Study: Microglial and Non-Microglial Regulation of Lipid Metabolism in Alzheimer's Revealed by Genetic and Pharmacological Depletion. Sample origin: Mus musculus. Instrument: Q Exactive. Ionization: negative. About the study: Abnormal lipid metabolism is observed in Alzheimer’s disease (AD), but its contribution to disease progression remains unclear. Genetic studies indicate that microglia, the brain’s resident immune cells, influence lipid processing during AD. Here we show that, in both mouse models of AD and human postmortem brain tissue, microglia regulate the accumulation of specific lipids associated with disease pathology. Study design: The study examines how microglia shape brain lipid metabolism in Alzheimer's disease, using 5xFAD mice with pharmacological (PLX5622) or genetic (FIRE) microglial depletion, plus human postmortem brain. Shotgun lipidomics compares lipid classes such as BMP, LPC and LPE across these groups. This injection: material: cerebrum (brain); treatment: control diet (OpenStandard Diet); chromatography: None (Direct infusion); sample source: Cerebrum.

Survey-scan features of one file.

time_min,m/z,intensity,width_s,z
3.12,611.216,1.4e4,6,-
3.12,818.952,1.3e4,4,-
3.13,687.963,1.4e4,4,-
3.13,570.950,1.3e4,3,-
3.13,745.483,1.2e4,6,-
3.14,583.429,2.4e4,46,-
3.14,756.380,2.2e4,28,-
3.14,595.272,1.7e4,14,-
3.14,971.942,1.6e4,8,-
3.15,599.424,6.7e4,52,1
3.15,567.444,4.1e4,59,-
3.15,582.435,2.9e4,58,-
3.15,600.511,1.8e4,24,-
3.15,709.340,1.6e4,15,-
3.15,795.442,1.6e4,7,-
3.15,862.606,1.4e4,5,-
3.15,571.128,1.4e4,15,-
3.15,613.269,1.3e4,12,-
3.15,816.573,1.3e4,10,-
3.15,555.133,1.3e4,4,-
3.15,891.640,1.2e4,2,-
3.16,679.407,1.4e4,5,-
3.16,587.953,1.3e4,4,-
3.16,874.955,1.3e4,28,-
3.16,585.181,1.2e4,5,-
3.17,851.429,1.6e4,15,-
3.17,625.406,1.4e4,21,-
3.17,551.246,1.3e4,4,-
3.17,567.191,1.2e4,4,-
3.18,683.936,1.7e4,7,-
3.18,625.233,1.3e4,16,-
3.18,651.443,1.2e4,5,-
3.19,560.957,1.9e4,16,-
3.19,669.433,1.4e4,24,-
3.20,755.943,1.4e4,7,-
3.20,940.947,1.4e4,48,-
3.21,906.924,1.5e4,21,-
3.21,974.827,1.5e4,49,-
3.21,961.936,1.4e4,7,-
3.21,600.974,1.2e4,7,-
3.21,701.439,1.2e4,6,-
3.21,722.950,1.1e4,6,-
3.22,777.902,1.2e4,12,-
3.22,576.970,1.2e4,20,-
3.22,820.948,1.2e4,9,-
3.23,967.921,1.2e4,10,-
3.23,587.305,1.3e4,20,-
3.23,777.440,1.3e4,5,-
3.23,937.939,1.1e4,13,-
3.24,655.950,1.4e4,12,-
3.27,977.930,1.2e4,6,-
3.28,597.427,1.9e5,55,-
3.28,621.287,4.1e4,57,-
3.28,579.258,1.8e4,39,-
3.28,943.927,1.7e4,9,-
3.28,875.430,1.5e4,16,-
3.28,765.308,1.4e4,11,-
3.28,721.520,1.3e4,6,-
3.28,701.511,1.3e4,5,-
3.28,608.940,1.3e4,5,-
3.28,910.891,1.1e4,5,-
3.29,791.935,2.7e4,4,-
3.29,602.316,1.7e4,27,-
3.29,984.937,1.3e4,9,-
3.29,784.950,1.2e4,8,-
3.29,706.938,1.2e4,23,-
3.30,628.369,1.4e4,35,-
3.31,906.632,1.3e4,17,-
3.34,791.936,3.2e4,9,-
3.34,924.928,1.9e4,8,-
3.37,832.510,1.4e4,29,-
3.37,725.437,1.2e4,6,-
3.37,768.428,2.0e5,6,1
3.37,750.417,7.8e4,40,1
3.37,786.394,5.6e4,9,1
3.37,577.261,5.5e4,45,-
3.37,623.284,1.2e4,13,-
3.37,762.346,1.1e4,5,-
3.41,928.889,1.1e4,5,-
3.42,942.806,1.2e4,44,-
3.43,665.314,2.7e4,61,-
3.43,581.292,2.4e4,60,-
3.43,770.525,1.2e4,15,-
3.44,585.362,1.2e4,37,-
3.50,791.936,2.4e4,10,-
3.53,753.366,1.2e4,16,-
3.54,721.520,1.6e4,40,-
3.56,670.942,1.3e4,25,-
3.56,870.926,1.2e4,15,-
3.62,611.283,1.6e4,20,-
3.63,684.956,1.2e4,25,-
3.67,552.973,1.5e4,27,-
3.76,924.929,1.2e4,3,-
3.78,724.430,2.8e4,10,-
3.78,752.413,2.0e4,6,-
3.81,740.425,2.4e4,24,-
3.82,791.936,2.3e4,16,-
3.89,802.389,1.2e4,38,-
3.92,710.430,4.8e4,17,-
3.97,684.956,1.6e4,15,-
